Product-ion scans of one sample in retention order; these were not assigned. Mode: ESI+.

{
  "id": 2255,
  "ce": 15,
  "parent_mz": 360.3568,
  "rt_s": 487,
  "peakList": [[63.9757,4],[91.0522,10],[148.8792,3],[163.0721,4],[251.2589,4],[268.2951,43],[269.2938,9],[269.3013,4],[308.0294,3],[360.3570,100]]
}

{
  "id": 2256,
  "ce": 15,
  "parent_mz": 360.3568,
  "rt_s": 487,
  "peakList": [[91.0525,14],[177.0317,3],[206.0375,2],[225.0808,4],[268.2954,35],[269.2959,8],[281.1403,2],[302.8855,2],[346.0250,2],[360.3556,100]]
}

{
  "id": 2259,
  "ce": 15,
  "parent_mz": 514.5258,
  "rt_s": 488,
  "peakList": [[52.0628,7],[187.8836,8],[226.0776,8],[234.2954,9],[240.2643,35],[422.4626,23],[423.4702,11],[440.4051,14],[504.7443,10],[514.5245,100]]
}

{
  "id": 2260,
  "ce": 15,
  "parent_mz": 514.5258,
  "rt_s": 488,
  "peakList": [[52.9831,8],[91.0548,7],[422.4594,27],[422.4713,12],[423.4721,7],[492.7818,10],[498.0812,8],[498.2528,9],[510.8181,10],[514.5271,100]]
}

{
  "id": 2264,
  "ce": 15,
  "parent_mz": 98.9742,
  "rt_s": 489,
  "peakList": [[50.9008,41],[54.9100,41],[55.9474,65],[66.9141,62],[75.0813,100]]
}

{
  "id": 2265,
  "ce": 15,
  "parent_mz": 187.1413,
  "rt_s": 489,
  "peakList": [[80.0569,43],[104.9454,54],[116.9888,98],[122.9543,81],[124.1130,42],[141.0695,56],[141.9618,71],[171.0871,100],[172.0371,73],[187.1384,62]]
}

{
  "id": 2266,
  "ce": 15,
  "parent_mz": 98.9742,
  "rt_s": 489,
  "peakList": [[55.4892,100],[63.8006,61],[88.5011,48]]
}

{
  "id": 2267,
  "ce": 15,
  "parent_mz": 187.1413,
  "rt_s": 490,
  "peakList": [[106.0655,100],[124.1109,46],[135.0661,34],[140.9656,64],[140.9862,46],[148.0624,32],[153.1660,33],[160.0885,46],[169.1313,66],[183.2088,44]]
}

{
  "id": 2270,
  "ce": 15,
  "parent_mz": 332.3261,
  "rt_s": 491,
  "peakList": [[58.0620,1],[91.0534,24],[92.0569,4],[159.0499,1],[240.2643,55],[241.2651,4],[241.2719,3],[242.2712,1],[277.1551,1],[332.3258,100]]
}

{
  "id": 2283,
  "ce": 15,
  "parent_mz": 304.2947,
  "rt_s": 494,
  "peakList": [[58.0653,5],[91.0536,47],[92.0559,13],[96.1018,4],[116.0890,12],[212.2334,94],[213.2325,7],[248.7382,9],[264.7076,5],[304.2946,100]]
}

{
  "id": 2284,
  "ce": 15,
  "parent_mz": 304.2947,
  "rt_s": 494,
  "peakList": [[91.0534,33],[92.0550,3],[111.0417,3],[155.0126,2],[178.9642,2],[212.2328,42],[213.2340,5],[213.2393,3],[243.1239,4],[304.2938,100]]
}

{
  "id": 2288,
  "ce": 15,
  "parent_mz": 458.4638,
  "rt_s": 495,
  "peakList": [[91.0545,8],[135.0799,11],[154.0848,8],[166.1570,12],[182.1317,8],[212.2360,11],[245.8177,8],[366.4004,54],[367.4094,22],[458.4661,100]]
}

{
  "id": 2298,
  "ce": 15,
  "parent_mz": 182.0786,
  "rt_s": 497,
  "peakList": [[81.0417,62],[101.9769,100],[106.0623,49],[123.0925,76],[139.0455,54],[168.0490,41]]
}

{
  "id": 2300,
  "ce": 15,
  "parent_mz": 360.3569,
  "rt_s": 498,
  "peakList": [[91.0533,17],[135.0782,2],[141.1084,2],[164.0536,2],[194.0844,2],[268.2954,30],[269.2964,5],[285.2470,2],[318.1136,2],[360.3573,100]]
}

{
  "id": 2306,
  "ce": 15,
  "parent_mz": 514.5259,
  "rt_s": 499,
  "peakList": [[91.0539,14],[214.7873,7],[240.2658,40],[241.2688,7],[354.9702,9],[390.8684,10],[422.4645,31],[423.4691,9],[436.1344,8],[514.5241,100]]
}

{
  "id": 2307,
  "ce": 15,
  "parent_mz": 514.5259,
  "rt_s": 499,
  "peakList": [[212.2339,8],[240.2633,22],[271.9186,9],[332.1414,7],[374.1003,5],[378.7266,6],[383.1608,5],[422.4636,57],[423.4703,19],[514.5229,100]]
}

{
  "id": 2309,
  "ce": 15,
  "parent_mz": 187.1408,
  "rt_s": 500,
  "peakList": [[63.0387,61],[65.0973,63],[79.0549,57],[91.0528,69],[123.8381,67],[130.8739,53],[139.8573,56],[141.9665,71],[173.8040,82],[187.1401,100]]
}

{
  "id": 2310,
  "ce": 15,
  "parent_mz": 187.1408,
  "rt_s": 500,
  "peakList": [[103.9702,63],[105.0551,59],[125.1142,73],[130.0621,57],[137.0720,67],[137.9627,63],[141.9655,57],[151.1199,53],[151.1709,100],[153.1092,71]]
}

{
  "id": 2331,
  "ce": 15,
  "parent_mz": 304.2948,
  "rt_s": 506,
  "peakList": [[91.0528,25],[107.0483,3],[212.2336,55],[213.2337,4],[213.2394,8],[256.2016,2],[259.9220,4],[262.0747,4],[275.8521,2],[304.2939,100]]
}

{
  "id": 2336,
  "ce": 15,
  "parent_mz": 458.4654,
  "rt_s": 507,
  "peakList": [[176.0769,14],[212.2350,25],[258.2883,13],[274.1231,11],[279.1260,11],[312.1829,12],[366.4034,96],[367.4068,30],[368.0351,18],[458.4640,100]]
}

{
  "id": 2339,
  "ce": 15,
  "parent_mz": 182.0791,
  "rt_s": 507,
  "peakList": [[54.0056,89],[59.9263,69],[89.9280,100],[98.0608,64],[99.9965,78],[100.1113,71],[107.8478,49],[109.0691,47],[160.9001,60],[168.0443,42]]
}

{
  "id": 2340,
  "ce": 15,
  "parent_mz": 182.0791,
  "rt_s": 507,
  "peakList": [[81.0691,50],[98.9740,48],[100.1096,39],[107.0823,34],[135.0897,29],[150.0338,100],[154.0878,39],[164.8215,55],[168.0444,29]]
}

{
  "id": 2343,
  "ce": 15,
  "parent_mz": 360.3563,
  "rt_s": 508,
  "peakList": [[71.0902,3],[91.0488,3],[91.0527,17],[150.0883,3],[199.1014,3],[216.0648,4],[261.1462,5],[268.2946,53],[269.2985,12],[360.3555,100]]
}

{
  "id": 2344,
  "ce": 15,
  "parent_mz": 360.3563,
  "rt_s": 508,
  "peakList": [[53.0635,2],[91.0529,11],[92.0574,2],[160.0379,3],[242.1178,2],[265.0950,3],[268.2943,46],[269.2941,5],[269.3022,3],[360.3562,100]]
}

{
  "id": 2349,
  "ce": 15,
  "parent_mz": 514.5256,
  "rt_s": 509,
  "peakList": [[160.0760,6],[240.2627,25],[241.2691,16],[308.3141,5],[326.8321,5],[366.9543,7],[422.4654,67],[423.4662,8],[505.2451,8],[514.5247,100]]
}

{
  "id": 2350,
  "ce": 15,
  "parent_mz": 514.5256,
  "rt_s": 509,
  "peakList": [[58.0637,7],[146.0263,9],[240.2651,43],[299.1328,8],[343.1202,7],[422.4647,72],[423.4669,15],[497.0429,7],[514.5184,48],[514.5280,100]]
}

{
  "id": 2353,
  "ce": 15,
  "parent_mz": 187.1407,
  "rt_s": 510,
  "peakList": [[56.0301,52],[70.8763,93],[78.9846,55],[79.0529,69],[122.9045,100],[122.9552,50],[124.1107,69],[169.1321,93],[171.0580,90],[187.1443,62]]
}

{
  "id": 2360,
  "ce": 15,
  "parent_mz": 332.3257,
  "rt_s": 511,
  "peakList": [[58.0639,1],[91.0533,18],[92.0563,3],[144.1624,1],[155.9239,1],[240.2646,50],[241.2694,10],[242.2700,1],[290.3249,1],[332.3256,100]]
}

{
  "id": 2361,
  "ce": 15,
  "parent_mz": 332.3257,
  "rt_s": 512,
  "peakList": [[58.0643,1],[65.0376,1],[91.0533,17],[92.0575,3],[93.0692,1],[154.0870,1],[240.2646,47],[241.2680,7],[287.2016,1],[332.3257,100]]
}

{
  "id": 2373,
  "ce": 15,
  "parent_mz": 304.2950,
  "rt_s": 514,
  "peakList": [[65.0373,7],[91.0534,39],[92.0561,7],[128.1194,4],[212.2337,62],[213.2377,11],[221.8871,6],[277.1261,3],[289.0541,5],[304.2953,100]]
}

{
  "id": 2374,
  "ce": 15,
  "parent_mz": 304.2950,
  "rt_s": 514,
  "peakList": [[58.0646,5],[65.0378,3],[83.0101,3],[91.0532,32],[92.0558,3],[134.0933,4],[212.2336,77],[213.2385,7],[288.1614,3],[304.2949,100]]
}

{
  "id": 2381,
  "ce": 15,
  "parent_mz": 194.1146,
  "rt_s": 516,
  "peakList": [[55.9230,13],[78.9245,16],[91.9182,21],[95.0604,16],[105.1231,14],[107.0469,32],[122.9513,22],[135.0420,100],[165.0095,15],[187.1716,17]]
}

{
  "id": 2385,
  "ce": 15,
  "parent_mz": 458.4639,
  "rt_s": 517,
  "peakList": [[91.0528,7],[165.0650,12],[212.2295,8],[212.2364,20],[248.1258,8],[306.1396,9],[366.4024,35],[367.4072,12],[368.1942,7],[458.4649,100]]
}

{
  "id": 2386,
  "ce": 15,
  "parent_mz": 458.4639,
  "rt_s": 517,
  "peakList": [[206.1125,9],[212.2306,20],[213.2355,8],[213.2437,16],[231.0617,10],[251.1329,11],[366.4017,79],[367.4064,17],[406.1458,11],[458.4664,100]]
}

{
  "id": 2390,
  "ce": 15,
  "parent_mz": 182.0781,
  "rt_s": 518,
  "peakList": [[67.0288,54],[78.9557,54],[85.0204,100],[85.9643,50],[88.0538,70],[143.0728,86],[154.0844,32],[155.0741,54],[163.8129,35],[167.9678,70]]
}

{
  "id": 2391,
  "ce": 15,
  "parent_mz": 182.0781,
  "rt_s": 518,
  "peakList": [[85.0130,100],[96.0797,17],[98.9749,20],[99.8774,21],[143.1446,27],[154.0836,36],[167.0657,41]]
}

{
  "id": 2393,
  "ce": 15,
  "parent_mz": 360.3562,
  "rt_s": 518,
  "peakList": [[91.0541,9],[93.0619,2],[150.0879,7],[256.0399,3],[268.2964,35],[269.2945,7],[269.3020,3],[346.2400,2],[347.7089,3],[360.3564,100]]
}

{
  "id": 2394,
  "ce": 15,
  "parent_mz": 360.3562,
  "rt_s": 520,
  "peakList": [[91.0530,10],[134.0943,2],[150.0914,2],[150.1542,3],[181.0828,2],[268.2956,57],[269.2888,3],[269.2961,12],[348.8526,3],[360.3563,100]]
}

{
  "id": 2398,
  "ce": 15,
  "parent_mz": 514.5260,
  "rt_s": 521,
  "peakList": [[91.0527,6],[240.2654,23],[242.1339,6],[420.1173,6],[422.4611,30],[423.4675,18],[462.4020,11],[505.6698,9],[514.5187,46],[514.5286,100]]
}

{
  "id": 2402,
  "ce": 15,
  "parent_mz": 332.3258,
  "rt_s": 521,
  "peakList": [[58.0639,1],[65.0373,1],[91.0530,22],[92.0570,2],[165.0589,1],[240.2641,55],[241.2672,9],[274.1267,1],[304.8279,1],[332.3250,100]]
}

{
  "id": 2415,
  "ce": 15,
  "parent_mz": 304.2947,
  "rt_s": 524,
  "peakList": [[81.8786,2],[91.0533,40],[91.1160,3],[92.0565,7],[127.9568,2],[130.0730,2],[212.2337,46],[213.2393,14],[268.9113,2],[304.2952,100]]
}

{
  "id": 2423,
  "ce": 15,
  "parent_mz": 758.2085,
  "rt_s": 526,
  "peakList": [[73.0460,26],[147.0659,35],[200.9805,25],[207.0294,53],[221.0826,48],[281.0420,71],[281.0492,100],[282.0457,39],[341.0144,96],[415.0330,48]]
}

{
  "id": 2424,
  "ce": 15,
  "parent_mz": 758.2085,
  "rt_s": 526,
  "peakList": [[147.0622,32],[207.0309,31],[221.0834,38],[281.0468,100],[282.0481,81],[341.0122,62],[342.0138,23],[355.0620,36],[415.0275,25],[429.0810,27]]
}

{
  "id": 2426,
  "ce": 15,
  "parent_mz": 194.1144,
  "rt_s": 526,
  "peakList": [[107.0482,68],[124.0989,31],[135.0429,79],[136.1666,17],[143.8544,23],[154.9836,17],[158.1766,17],[168.0879,33],[178.8106,17],[194.1151,100]]
}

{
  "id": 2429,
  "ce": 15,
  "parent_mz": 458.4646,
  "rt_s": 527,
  "peakList": [[85.9966,13],[141.9970,10],[280.3182,10],[290.1109,11],[327.2038,14],[366.3975,25],[366.4059,47],[367.4110,12],[369.9916,11],[458.4645,100]]
}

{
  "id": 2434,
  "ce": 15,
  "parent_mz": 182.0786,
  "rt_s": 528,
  "peakList": [[56.0758,75],[80.0490,55],[107.0583,52],[115.0517,55],[127.0202,43],[147.8226,43],[153.2013,40],[155.0135,65],[166.1035,48],[168.0420,100]]
}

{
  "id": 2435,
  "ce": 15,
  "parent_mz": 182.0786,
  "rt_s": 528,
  "peakList": [[84.0778,57],[98.9741,65],[122.0599,40],[126.0878,100],[129.0447,62],[137.1065,40],[154.0844,95],[163.0808,73],[165.0837,43],[166.1317,60]]
}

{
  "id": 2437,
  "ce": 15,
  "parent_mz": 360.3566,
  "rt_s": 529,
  "peakList": [[91.0526,39],[92.0549,4],[197.1347,3],[268.2952,58],[269.2987,12],[278.2045,4],[301.1482,3],[325.9555,4],[340.7347,3],[360.3564,100]]
}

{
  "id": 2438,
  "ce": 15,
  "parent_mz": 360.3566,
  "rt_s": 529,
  "peakList": [[91.0535,24],[158.1276,3],[185.0856,2],[229.1503,4],[229.2661,2],[264.1965,2],[268.2948,45],[269.2933,5],[269.3005,9],[360.3570,100]]
}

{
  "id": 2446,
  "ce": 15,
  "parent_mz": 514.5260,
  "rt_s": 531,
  "peakList": [[71.0028,7],[208.9942,7],[240.2628,14],[268.1522,16],[342.1422,7],[368.2683,7],[422.4677,64],[423.4683,23],[483.8642,12],[514.5261,100]]
}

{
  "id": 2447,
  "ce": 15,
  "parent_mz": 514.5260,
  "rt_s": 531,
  "peakList": [[240.2638,22],[241.2671,14],[298.1257,9],[422.4602,17],[422.4666,46],[423.4641,7],[423.4739,15],[454.3129,8],[457.3040,6],[514.5267,100]]
}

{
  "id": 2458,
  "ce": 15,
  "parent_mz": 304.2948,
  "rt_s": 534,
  "peakList": [[91.0533,46],[92.0582,5],[138.0876,3],[153.1245,5],[182.9203,3],[189.0863,6],[212.2334,89],[213.2374,20],[222.9078,4],[304.2943,100]]
}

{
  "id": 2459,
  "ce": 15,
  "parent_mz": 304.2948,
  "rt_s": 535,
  "peakList": [[91.0533,23],[92.0568,6],[169.0842,4],[200.1445,3],[203.9291,4],[212.2331,55],[213.2370,16],[234.1114,2],[272.2012,2],[304.2942,100]]
}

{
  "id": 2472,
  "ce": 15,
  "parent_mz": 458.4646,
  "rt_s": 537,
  "peakList": [[81.0047,11],[84.9567,7],[202.8188,6],[212.2312,8],[290.2755,8],[307.1255,8],[366.3954,24],[366.4037,40],[443.8486,7],[458.4652,100]]
}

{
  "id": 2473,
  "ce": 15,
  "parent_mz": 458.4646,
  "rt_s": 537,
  "peakList": [[79.0539,6],[107.0491,6],[212.2336,7],[220.1307,7],[298.8763,7],[311.0572,6],[342.1377,7],[366.4039,66],[367.4003,7],[458.4626,100]]
}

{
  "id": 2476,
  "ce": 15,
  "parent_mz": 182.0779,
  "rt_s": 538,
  "peakList": [[56.0557,56],[81.9360,49],[95.0094,54],[110.8765,41],[115.8840,43],[120.0800,54],[124.9714,38],[126.0785,48],[143.8436,100],[172.8255,36]]
}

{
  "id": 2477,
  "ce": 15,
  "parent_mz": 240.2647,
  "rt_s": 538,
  "peakList": [[90.9037,9],[98.9740,10],[104.0471,10],[110.0688,11],[116.0477,13],[116.0560,11],[136.0199,10],[174.0784,10],[190.0620,10],[240.2635,100]]
}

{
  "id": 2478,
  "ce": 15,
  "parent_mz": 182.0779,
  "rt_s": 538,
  "peakList": [[98.0578,81],[98.9762,97],[121.0742,92],[121.1001,43],[123.0886,100],[124.9707,41],[125.1027,41]]
}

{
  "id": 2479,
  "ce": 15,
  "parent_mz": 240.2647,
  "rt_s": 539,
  "peakList": [[93.0679,42],[107.0547,100],[132.0563,51],[134.0589,39],[136.0964,37],[150.1015,42],[152.0104,39],[184.0601,44],[223.1379,39],[240.2673,81]]
}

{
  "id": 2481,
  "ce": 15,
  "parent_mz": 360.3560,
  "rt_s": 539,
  "peakList": [[91.0527,13],[135.0780,2],[151.0924,4],[268.2959,55],[269.2948,10],[270.2980,3],[282.8544,3],[294.0052,3],[349.7520,3],[360.3571,100]]
}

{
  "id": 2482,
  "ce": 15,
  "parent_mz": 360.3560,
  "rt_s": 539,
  "peakList": [[91.0533,18],[91.0565,4],[122.1027,2],[153.0897,5],[156.0110,2],[173.9862,5],[268.2957,48],[269.3000,9],[270.3028,3],[360.3545,100]]
}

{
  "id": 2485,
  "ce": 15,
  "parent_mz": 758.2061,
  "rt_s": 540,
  "peakList": [[147.0650,22],[281.0464,100],[282.0418,19],[282.0506,20],[283.0450,30],[326.9581,18],[341.0110,50],[415.0287,25],[503.1015,22],[758.2101,25]]
}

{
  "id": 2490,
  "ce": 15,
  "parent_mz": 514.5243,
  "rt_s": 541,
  "peakList": [[188.1413,9],[226.2530,10],[240.2656,29],[241.2670,8],[422.4617,46],[423.4676,25],[472.9516,19],[504.3769,7],[508.2154,8],[514.5276,100]]
}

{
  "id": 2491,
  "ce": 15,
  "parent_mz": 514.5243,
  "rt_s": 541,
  "peakList": [[240.2636,17],[249.0446,8],[263.1438,5],[279.7184,4],[334.0548,6],[422.4571,19],[422.4683,27],[423.4668,24],[482.8857,5],[514.5255,100]]
}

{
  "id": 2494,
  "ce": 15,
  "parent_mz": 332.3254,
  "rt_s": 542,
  "peakList": [[91.0530,19],[92.0564,2],[154.0890,1],[183.8623,1],[240.2642,48],[241.2693,7],[243.1008,1],[271.1325,1],[271.7354,1],[332.3256,100]]
}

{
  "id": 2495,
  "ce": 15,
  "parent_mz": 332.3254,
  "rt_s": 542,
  "peakList": [[58.0649,1],[91.0529,25],[92.0578,4],[93.0603,1],[154.0872,1],[240.2642,53],[240.7690,1],[241.0767,1],[241.2678,10],[332.3252,100]]
}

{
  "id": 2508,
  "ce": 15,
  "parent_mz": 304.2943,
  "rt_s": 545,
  "peakList": [[65.0363,2],[91.0529,43],[92.0575,3],[136.0859,3],[151.1425,3],[202.0929,2],[212.2332,88],[213.2373,6],[245.1129,2],[304.2950,100]]
}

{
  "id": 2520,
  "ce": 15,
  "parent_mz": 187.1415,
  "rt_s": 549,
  "peakList": [[79.0529,100],[82.0632,71],[106.0633,97],[108.0829,87],[113.1070,90],[124.1097,50],[133.0294,57],[146.8409,91],[170.9751,84],[172.0399,59]]
}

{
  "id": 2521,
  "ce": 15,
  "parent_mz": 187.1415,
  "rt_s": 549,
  "peakList": [[78.9840,26],[96.0796,53],[97.0368,28],[99.0882,42],[104.9432,27],[105.0661,33],[118.0643,25],[122.9559,47],[152.0318,27],[187.1383,100]]
}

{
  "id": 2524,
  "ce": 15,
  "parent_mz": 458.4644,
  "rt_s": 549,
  "peakList": [[125.0744,6],[166.1034,13],[207.0783,12],[212.2348,14],[219.0954,6],[229.0774,8],[366.4023,37],[366.4121,9],[367.4061,8],[458.4619,100]]
}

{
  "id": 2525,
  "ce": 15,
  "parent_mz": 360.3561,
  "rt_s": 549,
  "peakList": [[91.0540,25],[182.1262,3],[221.1712,3],[268.2933,35],[268.2985,20],[269.3012,4],[324.1818,3],[335.1582,6],[342.9726,3],[360.3580,100]]
}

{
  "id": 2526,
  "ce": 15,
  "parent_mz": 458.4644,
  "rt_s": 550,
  "peakList": [[212.2337,34],[253.0629,7],[282.1248,9],[332.1119,7],[366.4012,100],[367.4086,11],[405.1601,17],[412.9788,8],[458.4592,54],[458.4691,44]]
}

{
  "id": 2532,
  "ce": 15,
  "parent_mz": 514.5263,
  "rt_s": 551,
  "peakList": [[198.2155,5],[215.8197,5],[240.2660,27],[266.2852,4],[342.3385,5],[382.0616,5],[422.4644,42],[423.4698,12],[424.4752,5],[514.5248,100]]
}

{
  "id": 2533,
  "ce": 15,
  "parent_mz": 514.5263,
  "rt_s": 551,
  "peakList": [[91.0513,7],[171.0524,8],[241.2653,6],[286.1058,5],[422.4597,25],[422.4688,35],[423.4745,5],[489.8797,9],[501.2154,9],[514.5275,100]]
}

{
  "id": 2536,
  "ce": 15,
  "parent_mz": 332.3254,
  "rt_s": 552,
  "peakList": [[58.0641,1],[91.0533,23],[92.0564,2],[135.8696,1],[240.2641,53],[241.2671,13],[242.2726,1],[327.7297,1],[329.2578,1],[332.3257,100]]
}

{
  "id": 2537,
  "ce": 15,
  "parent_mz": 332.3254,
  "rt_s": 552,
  "peakList": [[65.0386,1],[72.0801,1],[91.0531,22],[92.0568,3],[121.9294,1],[124.0826,1],[195.0631,1],[240.2641,54],[241.2681,10],[332.3257,100]]
}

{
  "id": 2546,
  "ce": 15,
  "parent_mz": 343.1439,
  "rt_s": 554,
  "peakList": [[143.1469,38],[160.0943,38],[178.1026,38],[188.0870,100],[206.0946,61],[223.1236,43],[228.9534,31],[239.8681,53],[240.2302,34],[343.1465,92]]
}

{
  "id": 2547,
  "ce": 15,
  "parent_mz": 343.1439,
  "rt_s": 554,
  "peakList": [[135.0805,36],[153.1010,35],[154.0849,36],[160.0917,61],[178.0987,36],[188.0862,100],[189.0842,40],[254.2787,68],[334.0688,39],[343.1446,82]]
}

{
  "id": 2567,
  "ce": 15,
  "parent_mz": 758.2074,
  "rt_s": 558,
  "peakList": [[149.0441,12],[207.0269,15],[281.0455,100],[282.0486,17],[283.0415,13],[314.8078,11],[341.0114,29],[415.0300,11],[431.0802,11],[503.0974,17]]
}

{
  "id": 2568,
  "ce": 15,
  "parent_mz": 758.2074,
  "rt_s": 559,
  "peakList": [[147.0612,17],[207.0296,15],[221.0810,17],[260.0488,22],[281.0469,100],[326.9594,15],[341.0133,48],[429.0789,30],[503.0981,24],[758.2112,23]]
}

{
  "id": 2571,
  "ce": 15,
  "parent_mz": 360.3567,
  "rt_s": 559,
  "peakList": [[53.0394,4],[91.0527,12],[105.0237,3],[108.0449,3],[258.7516,2],[268.2962,49],[269.2974,14],[270.1138,3],[340.2094,4],[360.3569,100]]
}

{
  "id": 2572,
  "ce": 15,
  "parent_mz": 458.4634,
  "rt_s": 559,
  "peakList": [[88.0900,12],[212.2331,19],[277.1615,13],[294.9950,13],[366.3995,63],[367.4083,28],[368.3983,15],[371.0120,14],[413.3155,12],[458.4627,100]]
}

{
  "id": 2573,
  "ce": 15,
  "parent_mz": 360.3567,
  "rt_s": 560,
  "peakList": [[58.0656,2],[91.0534,24],[149.0971,2],[206.1514,2],[212.0665,2],[240.2641,2],[268.2952,50],[269.2988,15],[308.0936,2],[360.3561,100]]
}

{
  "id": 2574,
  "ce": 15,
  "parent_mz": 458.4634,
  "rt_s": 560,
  "peakList": [[91.0544,5],[212.2348,13],[272.1274,6],[289.1531,6],[366.4005,29],[367.4085,7],[435.7420,5],[440.1594,6],[441.1876,5],[458.4632,100]]
}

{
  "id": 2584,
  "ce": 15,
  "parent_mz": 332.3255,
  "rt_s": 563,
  "peakList": [[58.0649,2],[91.0531,22],[92.0581,1],[240.2121,1],[240.2647,47],[241.2680,12],[242.2686,1],[278.8802,1],[289.6912,1],[332.3260,100]]
}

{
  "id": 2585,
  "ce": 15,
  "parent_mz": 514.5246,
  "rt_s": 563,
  "peakList": [[175.0760,9],[240.2668,21],[301.1304,10],[304.8529,8],[349.1680,7],[406.2979,12],[411.3339,7],[422.4633,53],[423.4724,15],[514.5268,100]]
}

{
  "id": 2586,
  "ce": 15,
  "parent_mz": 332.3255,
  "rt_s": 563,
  "peakList": [[58.0638,1],[91.0533,16],[92.0567,1],[164.0759,1],[227.1013,1],[240.2645,52],[241.2677,9],[242.2644,1],[256.9331,1],[332.3259,100]]
}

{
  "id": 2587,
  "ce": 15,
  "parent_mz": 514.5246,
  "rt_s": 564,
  "peakList": [[141.0516,14],[240.2672,18],[241.2660,13],[254.0926,11],[416.8004,11],[422.4629,51],[422.4725,18],[423.4660,20],[466.0842,11],[514.5258,100]]
}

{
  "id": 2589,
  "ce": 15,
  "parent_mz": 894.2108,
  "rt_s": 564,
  "peakList": [[159.0588,6],[261.1215,12],[387.2249,100],[388.2266,8],[413.9314,5],[428.0237,16],[554.9002,9],[672.6288,10],[894.1979,12],[894.2181,16]]
}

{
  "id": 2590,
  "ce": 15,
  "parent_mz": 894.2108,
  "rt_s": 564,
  "peakList": [[136.0602,10],[243.1159,8],[261.1218,6],[285.1585,12],[286.1562,7],[387.2242,100],[388.2273,18],[428.0304,28],[894.2033,14],[894.2198,18]]
}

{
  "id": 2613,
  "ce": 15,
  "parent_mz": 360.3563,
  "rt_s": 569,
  "peakList": [[89.9860,3],[91.0541,30],[92.0554,4],[131.8463,3],[169.1776,3],[178.8358,7],[258.8748,3],[268.2960,54],[269.2997,22],[360.3575,100]]
}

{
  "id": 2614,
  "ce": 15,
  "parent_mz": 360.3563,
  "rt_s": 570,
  "peakList": [[68.0572,5],[91.0529,27],[93.1188,3],[107.0854,3],[148.0365,3],[197.1308,3],[268.2958,44],[269.2976,16],[306.3321,4],[360.3562,100]]
}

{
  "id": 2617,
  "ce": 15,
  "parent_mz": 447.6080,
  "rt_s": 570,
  "peakList": [[99.0535,28],[112.8469,28],[114.0877,32],[136.0600,100],[177.0439,24],[261.1205,72],[328.9217,24],[359.0365,38],[367.9341,42],[415.1992,27]]
}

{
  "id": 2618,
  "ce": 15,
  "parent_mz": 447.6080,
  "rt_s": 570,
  "peakList": [[88.0206,14],[119.0322,15],[124.0752,12],[136.0583,47],[136.0627,20],[159.0598,23],[243.1115,17],[261.1214,100],[261.1303,24],[428.0302,12]]
}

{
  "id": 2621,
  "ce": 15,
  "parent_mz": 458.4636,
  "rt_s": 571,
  "peakList": [[88.0229,15],[105.9747,14],[136.0620,26],[178.8150,17],[212.2345,34],[320.1059,18],[366.4034,96],[367.4080,20],[379.8203,18],[458.4623,100]]
}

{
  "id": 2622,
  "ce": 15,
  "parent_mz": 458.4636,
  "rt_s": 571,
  "peakList": [[136.0589,17],[212.2337,46],[262.7773,14],[366.3954,22],[366.4057,24],[367.4027,20],[373.9435,10],[374.0914,10],[437.6601,11],[458.4637,100]]
}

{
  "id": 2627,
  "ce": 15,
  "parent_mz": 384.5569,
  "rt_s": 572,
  "peakList": [[54.0522,60],[86.9572,75],[147.0793,85],[214.0479,56],[297.8995,71],[319.9034,80],[326.1460,56],[332.8084,55],[338.2836,100],[369.8384,55]]
}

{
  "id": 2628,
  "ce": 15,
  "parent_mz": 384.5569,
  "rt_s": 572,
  "peakList": [[126.0535,53],[136.0605,100],[169.0940,53],[223.0192,62],[275.2887,55],[288.1203,53],[330.1654,52],[334.0647,67],[352.1255,51],[369.1082,53]]
}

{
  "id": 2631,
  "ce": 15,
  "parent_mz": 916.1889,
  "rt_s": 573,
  "peakList": [[307.1387,58],[330.0532,46],[387.2228,100],[388.2272,60],[489.1691,37],[507.1774,34],[894.2105,77],[895.2166,43],[916.1761,45],[916.1970,81]]
}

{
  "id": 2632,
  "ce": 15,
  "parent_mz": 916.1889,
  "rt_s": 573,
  "peakList": [[307.1385,70],[312.0438,33],[330.0551,23],[367.0403,25],[387.2207,100],[387.2277,71],[388.2279,18],[489.1722,77],[507.1813,63],[916.1918,100]]
}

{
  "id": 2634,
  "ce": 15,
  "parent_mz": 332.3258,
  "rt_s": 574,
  "peakList": [[91.0531,21],[92.0569,2],[120.1300,1],[136.1114,1],[137.0938,1],[151.9539,1],[183.2059,1],[240.2642,42],[241.2679,9],[332.3257,100]]
}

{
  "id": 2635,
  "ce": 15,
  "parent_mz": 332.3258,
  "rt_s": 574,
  "peakList": [[58.0644,1],[91.0537,24],[92.0562,2],[132.0112,1],[219.1852,2],[240.2647,54],[241.2674,10],[242.2739,1],[264.1448,1],[332.3254,100]]
}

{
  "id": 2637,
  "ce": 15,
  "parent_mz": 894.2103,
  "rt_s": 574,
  "peakList": [[99.0539,2],[136.0596,9],[159.0560,5],[261.1220,8],[285.1570,4],[387.2244,100],[388.2280,22],[389.2228,5],[428.0292,20],[894.2114,33]]
}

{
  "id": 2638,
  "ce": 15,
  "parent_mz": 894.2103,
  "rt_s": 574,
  "peakList": [[99.0543,2],[136.0603,9],[159.0562,4],[261.1226,9],[285.1580,4],[387.2244,100],[388.2276,20],[389.2217,4],[428.0292,14],[894.2106,33]]
}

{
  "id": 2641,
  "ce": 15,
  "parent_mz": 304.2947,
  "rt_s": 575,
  "peakList": [[91.0526,44],[92.0559,3],[197.0588,2],[198.9149,3],[205.9968,2],[210.2210,2],[210.9597,2],[212.2335,72],[213.2387,17],[304.2956,100]]
}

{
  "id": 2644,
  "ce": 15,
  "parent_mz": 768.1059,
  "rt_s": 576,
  "peakList": [[136.0600,17],[159.0544,9],[261.1219,100],[262.1276,18],[344.3708,6],[428.0320,22],[543.8501,7],[683.2250,7],[749.3193,7],[768.1031,21]]
}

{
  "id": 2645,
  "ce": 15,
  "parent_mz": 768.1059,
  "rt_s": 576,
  "peakList": [[136.0598,26],[231.1154,6],[261.1209,100],[262.1275,11],[330.0522,9],[428.0298,27],[444.8235,6],[481.7091,8],[703.5524,7],[768.1120,22]]
}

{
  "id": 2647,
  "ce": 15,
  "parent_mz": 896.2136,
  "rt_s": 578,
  "peakList": [[136.0602,19],[159.0562,8],[261.1231,11],[387.2245,72],[388.2280,100],[389.2243,42],[428.0292,21],[429.0302,9],[894.2125,10],[896.2070,18]]
}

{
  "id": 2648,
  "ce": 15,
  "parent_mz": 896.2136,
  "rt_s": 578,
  "peakList": [[136.0605,19],[159.0566,7],[261.1237,8],[387.2240,83],[388.2274,100],[389.2245,50],[390.2225,6],[428.0277,26],[429.0314,11],[896.2191,35]]
}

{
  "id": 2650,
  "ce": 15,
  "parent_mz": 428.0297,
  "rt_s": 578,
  "peakList": [[123.8892,18],[136.0607,100],[197.8200,21],[220.2655,20],[238.0733,32],[285.0939,18],[335.1689,19],[340.3105,19],[379.9338,19],[421.7115,40]]
}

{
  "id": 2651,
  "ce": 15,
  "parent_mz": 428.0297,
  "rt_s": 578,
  "peakList": [[133.1009,20],[136.0601,100],[148.1177,17],[182.9878,17],[187.1414,17],[238.1114,36],[287.0716,16],[293.0983,19],[340.9512,32],[415.2618,20]]
}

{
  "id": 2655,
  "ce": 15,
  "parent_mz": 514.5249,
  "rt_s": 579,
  "peakList": [[92.1258,18],[133.9755,19],[143.0259,33],[254.0916,19],[305.2482,22],[316.7021,18],[356.2275,20],[422.4657,93],[514.5211,88],[514.5311,100]]
}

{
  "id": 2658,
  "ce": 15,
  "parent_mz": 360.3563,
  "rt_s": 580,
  "peakList": [[67.9943,4],[84.0238,5],[91.0526,13],[91.9024,4],[112.9065,4],[250.9398,4],[260.1029,4],[268.2938,40],[269.3016,6],[360.3561,100]]
}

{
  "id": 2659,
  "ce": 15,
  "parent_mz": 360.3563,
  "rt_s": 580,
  "peakList": [[91.0510,6],[91.0546,12],[92.0559,3],[135.0884,2],[268.2953,49],[269.2925,3],[269.3015,7],[302.8853,3],[307.0251,4],[360.3550,100]]
}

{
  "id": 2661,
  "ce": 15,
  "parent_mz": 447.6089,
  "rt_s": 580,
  "peakList": [[119.0333,7],[125.0708,8],[136.0595,80],[142.0863,7],[243.1142,17],[261.1225,100],[262.1278,14],[285.1594,10],[428.0256,12],[428.0327,9]]
}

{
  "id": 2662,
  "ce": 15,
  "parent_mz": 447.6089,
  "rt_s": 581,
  "peakList": [[81.0685,11],[99.0541,10],[109.1012,15],[113.0568,8],[136.0593,76],[171.1125,8],[261.1229,100],[292.1113,8],[327.8514,8],[428.0382,10]]
}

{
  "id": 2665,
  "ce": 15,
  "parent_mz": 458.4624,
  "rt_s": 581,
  "peakList": [[68.0996,16],[111.9035,18],[136.0607,66],[212.2302,20],[246.1097,18],[366.4048,86],[376.3477,16],[406.6765,27],[420.0686,19],[458.4627,100]]
}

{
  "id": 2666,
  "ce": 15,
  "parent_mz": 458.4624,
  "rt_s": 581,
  "peakList": [[136.0597,19],[192.8062,11],[212.2345,22],[221.0444,10],[261.1248,12],[314.9563,12],[366.3961,17],[366.4051,40],[458.4558,38],[458.4653,100]]
}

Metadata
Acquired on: Waters SYNAPT G2-S
